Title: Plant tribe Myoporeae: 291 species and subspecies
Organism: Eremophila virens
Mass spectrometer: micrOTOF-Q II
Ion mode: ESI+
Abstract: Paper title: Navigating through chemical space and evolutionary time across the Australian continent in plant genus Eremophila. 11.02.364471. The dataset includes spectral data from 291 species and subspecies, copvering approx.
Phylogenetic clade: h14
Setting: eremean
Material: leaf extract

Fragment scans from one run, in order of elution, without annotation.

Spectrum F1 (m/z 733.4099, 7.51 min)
{"msms": [[275.134, 2], [313.181, 7], [314.187, 2], [331.191, 100], [332.193, 23], [333.191, 2], [349.200, 65], [350.201, 15], [351.201, 2], [367.211, 3]]}

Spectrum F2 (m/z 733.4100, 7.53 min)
{"msms": [[313.177, 5], [314.181, 1], [331.190, 100], [331.324, 1], [332.194, 22], [333.196, 3], [349.202, 59], [350.203, 15], [351.212, 1], [367.209, 1]]}

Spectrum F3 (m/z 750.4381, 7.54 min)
{"msms": [[313.192, 2], [331.190, 100], [332.190, 22], [333.189, 7], [349.200, 98], [350.209, 16], [350.396, 2], [351.199, 7], [367.217, 19], [368.215, 6], [369.270, 2], [384.243, 23], [384.424, 2], [385.242, 8], [386.219, 2], [386.685, 2], [702.527, 3]]}

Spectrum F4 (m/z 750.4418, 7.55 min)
{"msms": [[313.076, 2], [331.191, 88], [332.198, 20], [349.201, 100], [350.204, 20], [351.205, 3], [351.292, 3], [367.211, 22], [368.223, 3], [384.237, 31], [385.244, 10], [386.199, 2], [386.689, 2], [724.510, 3]]}

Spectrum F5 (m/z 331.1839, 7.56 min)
{"msms": [[131.088, 24], [145.066, 52], [147.077, 21], [159.083, 100], [160.084, 22], [171.080, 35], [173.097, 20], [185.099, 38], [187.080, 28], [199.114, 32], [201.125, 38], [213.129, 76], [227.142, 24], [229.121, 31], [241.121, 20], [255.138, 42], [257.116, 54], [271.132, 49]]}

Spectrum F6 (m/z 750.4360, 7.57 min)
{"msms": [[313.170, 5], [331.194, 80], [332.191, 17], [333.206, 4], [349.200, 100], [349.334, 4], [350.208, 12], [351.224, 8], [367.219, 23], [368.206, 7], [384.241, 24], [385.251, 5], [386.176, 4], [386.232, 4], [453.805, 5]]}

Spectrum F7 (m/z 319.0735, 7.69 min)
{"msms": [[123.047, 6], [163.037, 51], [168.000, 6], [183.028, 100], [184.039, 6], [199.027, 7], [255.109, 5], [257.046, 7], [319.077, 17]]}

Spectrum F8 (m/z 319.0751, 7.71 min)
{"msms": [[123.013, 8], [123.041, 8], [135.041, 11], [137.020, 14], [152.056, 5], [163.039, 52], [164.044, 7], [167.123, 5], [168.009, 6], [181.016, 12], [183.029, 100], [184.036, 15], [187.039, 7], [199.033, 8], [243.063, 6], [317.091, 6]]}

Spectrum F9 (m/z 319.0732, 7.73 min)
{"msms": [[135.117, 5], [145.028, 7], [153.017, 16], [163.042, 44], [163.190, 5], [164.039, 9], [181.009, 10], [183.032, 100], [184.058, 8], [185.049, 6], [199.033, 8], [261.071, 6], [268.070, 6]]}

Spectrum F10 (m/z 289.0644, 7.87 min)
{"msms": [[103.058, 4], [111.021, 6], [117.030, 5], [123.041, 6], [135.046, 13], [145.030, 19], [152.877, 5], [153.017, 100], [154.027, 5], [159.043, 5], [163.039, 67], [164.046, 6], [187.044, 12], [187.112, 7]]}

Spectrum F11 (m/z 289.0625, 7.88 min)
{"msms": [[89.040, 6], [123.044, 6], [135.048, 6], [139.038, 6], [145.029, 22], [153.018, 100], [154.021, 10], [159.040, 4], [163.039, 81], [179.030, 7], [204.205, 5], [225.117, 5], [247.055, 4]]}

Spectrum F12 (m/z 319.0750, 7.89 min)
{"msms": [[84.019, 2], [123.043, 3], [135.044, 4], [135.117, 2], [140.009, 2], [145.029, 4], [163.038, 33], [163.110, 2], [164.046, 3], [168.004, 28], [169.015, 3], [181.015, 3], [183.030, 100], [183.106, 2], [184.037, 8], [185.030, 2], [192.137, 2], [209.120, 2]]}
